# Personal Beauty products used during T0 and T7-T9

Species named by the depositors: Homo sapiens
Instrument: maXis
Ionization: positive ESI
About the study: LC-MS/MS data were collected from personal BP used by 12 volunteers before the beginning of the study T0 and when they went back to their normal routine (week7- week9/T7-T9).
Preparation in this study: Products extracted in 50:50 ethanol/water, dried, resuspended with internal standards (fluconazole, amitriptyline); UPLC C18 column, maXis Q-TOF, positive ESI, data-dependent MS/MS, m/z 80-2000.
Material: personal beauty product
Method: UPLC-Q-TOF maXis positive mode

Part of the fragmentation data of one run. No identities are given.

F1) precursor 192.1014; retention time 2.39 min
-----
• (100.9923,22)
• (115.1115,31)
• (117.0886,24)
• (135.0506,31)
• (139.0700,17)
• (160.0735,34)
• (161.0938,31)
• (167.9760,22)
• (168.9758,31)
• (169.9814,21)
• (175.0206,25)
• (181.0257,25)
• (192.1035,100)
-----

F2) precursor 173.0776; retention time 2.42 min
-----
• (82.0700,29)
• (104.0072,47)
• (114.0920,39)
• (150.0122,27)
• (156.1364,31)
• (173.0739,100)
-----

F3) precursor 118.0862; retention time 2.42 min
-----
• (75.9810,56)
• (98.9587,100)
• (99.0398,81)
• (108.0376,84)
• (118.0883,69)
-----

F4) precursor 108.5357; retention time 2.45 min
-----
• (87.0029,49)
• (88.5076,56)
• (96.0067,41)
• (98.5126,100)
• (100.0176,16)
-----

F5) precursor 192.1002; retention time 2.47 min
-----
• (81.0699,29)
• (107.9570,4)
• (142.1817,17)
• (145.0214,7)
• (167.9793,17)
• (174.0880,20)
• (192.1019,100)
-----

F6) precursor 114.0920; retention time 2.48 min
-----
• (82.5363,52)
• (114.0926,100)
-----

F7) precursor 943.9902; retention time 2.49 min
-----
• (154.9092,2)
• (169.1788,11)
• (251.0723,17)
• (310.0077,16)
• (325.2632,18)
• (362.6804,19)
• (466.0128,26)
• (586.1823,12)
• (593.9329,12)
• (630.9555,16)
• (680.9771,8)
• (699.1082,15)
• (731.0240,11)
• (745.1745,17)
• (755.7617,16)
• (756.0240,9)
• (767.1721,18)
• (812.6373,4)
• (843.9035,9)
• (855.1097,7)
• (866.9282,9)
• (867.6658,12)
• (922.0023,5)
• (929.5815,4)
• (943.9955,100)
-----

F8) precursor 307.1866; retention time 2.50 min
-----
• (84.9952,5)
• (135.0390,34)
• (162.0627,16)
• (176.0741,41)
• (179.0725,48)
• (200.8611,33)
• (219.9815,28)
• (221.8578,20)
• (229.9852,41)
• (233.1768,37)
• (238.0746,24)
• (243.1737,48)
• (249.0603,48)
• (249.1447,100)
• (265.1109,26)
• (265.1400,53)
• (266.0050,48)
• (303.0674,71)
-----

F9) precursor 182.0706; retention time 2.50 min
-----
• (95.0837,35)
• (97.0184,19)
• (97.9732,53)
• (109.9408,27)
• (110.1014,32)
• (111.9711,40)
• (112.9503,45)
• (113.0919,44)
• (113.9604,48)
• (124.1245,73)
• (128.9344,52)
• (141.9565,83)
• (145.9894,100)
• (151.1051,39)
• (156.1389,60)
• (159.9125,59)
• (159.9691,44)
• (179.1075,52)
-----

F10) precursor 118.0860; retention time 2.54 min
-----
• (100.1708,27)
• (118.0845,100)
-----

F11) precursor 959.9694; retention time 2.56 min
-----
• (277.2192,23)
• (293.1715,43)
• (384.1564,42)
• (472.1652,44)
• (541.2232,27)
• (602.9977,22)
• (651.1434,18)
• (659.3772,16)
• (680.2762,13)
• (686.3564,29)
• (688.9526,20)
• (702.3915,25)
• (703.3929,22)
• (765.0310,27)
• (799.8792,20)
• (803.7635,7)
• (812.8123,14)
• (841.9231,10)
• (859.2822,12)
• (867.7705,4)
• (914.8922,20)
• (923.3723,33)
• (958.2007,25)
• (959.9814,100)
-----

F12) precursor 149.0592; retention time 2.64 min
-----
• (93.0705,64)
• (114.0473,100)
• (132.0112,94)
• (149.0591,95)
-----

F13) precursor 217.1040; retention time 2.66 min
-----
• (119.0802,26)
• (140.9941,22)
• (158.9810,23)
• (164.0771,30)
• (168.2155,28)
• (175.1519,35)
• (186.9279,35)
• (189.0485,46)
• (191.1206,40)
• (193.9453,20)
• (194.9460,32)
• (195.0460,34)
• (195.2070,17)
• (201.1540,31)
• (201.1850,52)
• (206.1813,3)
• (217.1073,100)
-----

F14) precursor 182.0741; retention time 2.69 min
-----
• (97.9675,52)
• (99.9461,42)
• (107.0480,36)
• (123.0459,40)
• (123.0834,58)
• (125.9674,46)
• (139.9599,63)
• (141.9562,96)
• (150.0073,42)
• (151.1087,43)
• (159.9680,100)
• (160.0788,65)
• (163.0069,43)
• (163.0755,44)
• (164.9953,45)
• (169.0831,47)
• (172.0377,46)
-----

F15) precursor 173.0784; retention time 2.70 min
-----
• (87.0437,53)
• (90.0065,30)
• (90.9008,56)
• (110.0075,34)
• (117.0692,48)
• (119.9453,46)
• (123.0371,31)
• (131.9775,54)
• (149.9384,38)
• (156.9672,54)
• (169.0831,31)
• (173.0794,100)
-----

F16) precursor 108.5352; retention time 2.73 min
-----
• (87.0039,58)
• (88.0202,48)
• (89.5073,62)
• (89.6541,17)
• (97.5187,50)
• (98.5110,100)
• (98.5300,54)
• (98.6426,46)
-----

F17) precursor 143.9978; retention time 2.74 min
-----
• (84.9584,70)
• (87.0585,62)
• (88.0252,100)
• (102.0318,54)
• (126.9555,68)
• (133.0388,64)
-----

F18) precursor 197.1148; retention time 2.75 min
-----
• (97.9940,93)
• (117.0692,53)
• (136.1246,45)
• (137.0098,46)
• (151.1246,59)
• (154.9637,78)
• (155.0726,100)
• (159.0815,82)
• (163.1364,59)
• (168.0971,70)
• (179.0942,66)
• (181.0818,38)
• (185.0465,91)
• (187.0966,100)
• (194.0978,89)
-----

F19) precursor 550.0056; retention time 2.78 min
-----
• (115.9568,49)
• (133.9724,100)
• (207.0273,36)
• (248.9097,33)
• (282.9753,38)
• (283.0155,37)
• (311.1183,17)
• (340.9217,38)
• (345.1191,38)
• (383.1559,29)
• (401.1420,32)
• (413.9239,12)
• (451.4806,17)
• (453.1676,30)
• (493.3181,55)
• (497.3311,21)
• (513.1359,36)
• (519.6140,64)
• (524.4286,49)
• (525.9457,27)
• (526.9836,50)
• (527.8304,13)
• (531.5089,40)
• (533.2979,19)
• (537.8572,30)
• (537.9901,51)
• (540.5162,50)
-----

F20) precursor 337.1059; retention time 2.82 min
-----
• (80.8856,7)
• (82.0232,17)
• (195.8494,12)
• (255.0984,12)
• (259.0956,14)
• (274.8513,12)
• (289.1724,14)
• (294.0848,4)
• (306.7123,23)
• (313.1414,17)
• (314.1411,14)
• (315.1464,13)
• (319.2926,6)
• (335.2852,12)
• (337.1068,100)
-----

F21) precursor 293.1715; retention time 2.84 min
-----
• (101.0582,45)
• (107.0728,59)
• (157.0505,99)
• (157.0794,36)
• (158.0527,15)
• (179.0598,23)
• (180.0683,37)
• (203.0892,100)
• (207.0304,15)
• (209.1151,38)
• (212.9997,16)
• (213.0896,37)
• (214.7878,9)
• (215.0005,32)
• (231.0871,27)
• (233.0859,27)
• (244.9736,4)
• (248.0638,31)
• (256.1824,30)
• (275.2532,40)
• (277.1258,71)
• (291.1637,26)
-----

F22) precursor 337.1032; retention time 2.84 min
-----
• (101.0582,41)
• (126.0969,4)
• (189.9985,22)
• (197.0113,36)
• (216.1038,54)
• (248.0669,35)
• (267.3330,29)
• (279.0930,36)
• (295.1632,32)
• (295.9049,34)
• (331.1483,28)
• (333.8490,61)
• (335.1761,38)
• (335.3326,30)
• (337.1075,100)
-----

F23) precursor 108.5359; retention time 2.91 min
-----
• (87.0058,70)
• (89.5035,39)
• (90.3274,14)
• (97.2750,27)
• (97.4850,38)
• (97.5124,39)
• (97.6244,25)
• (98.5091,100)
• (99.1962,7)
• (99.3031,16)
• (99.7414,20)
-----

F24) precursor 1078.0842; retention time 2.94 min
-----
• (140.0704,26)
• (145.0238,17)
• (157.0837,100)
• (158.0825,18)
• (229.0604,30)
• (293.2466,22)
• (313.1764,14)
• (511.1786,15)
• (525.6949,16)
• (586.7983,25)
• (620.2200,26)
• (624.5796,16)
• (653.0119,16)
• (658.6375,15)
• (702.7027,17)
• (735.2385,24)
• (749.5873,25)
• (761.3956,15)
• (778.8232,15)
• (788.2610,19)
• (875.5361,22)
• (878.3442,12)
• (882.9105,16)
• (894.7404,16)
• (921.9899,16)
• (969.5206,14)
• (980.8753,25)
• (982.0773,29)
-----

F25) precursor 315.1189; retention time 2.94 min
-----
• (140.9376,32)
• (141.0839,70)
• (143.8841,51)
• (149.0598,100)
• (149.0883,70)
• (150.0609,50)
• (203.2347,5)
• (233.0675,45)
• (241.7326,5)
• (249.1449,50)
• (271.1329,32)
• (279.2355,37)
• (287.8822,39)
• (293.1649,44)
• (299.2585,53)
• (309.1541,27)
-----

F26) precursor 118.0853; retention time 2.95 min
-----
• (79.9158,7)
• (95.5067,17)
• (118.0875,100)
-----

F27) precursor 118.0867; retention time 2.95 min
-----
• (107.5196,31)
• (118.0878,100)
-----

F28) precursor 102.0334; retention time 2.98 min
-----
• (79.0197,43)
• (84.9567,28)
• (87.8710,17)
• (88.0218,100)
• (88.9440,4)
• (91.0297,32)
• (97.0253,28)
• (97.9704,18)
• (100.0307,41)
-----

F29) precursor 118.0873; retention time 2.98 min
-----
• (96.5275,23)
• (118.0863,100)
-----

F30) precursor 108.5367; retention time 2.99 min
-----
• (77.9992,76)
• (86.0026,61)
• (87.0026,100)
• (91.1018,13)
• (96.0106,49)
-----
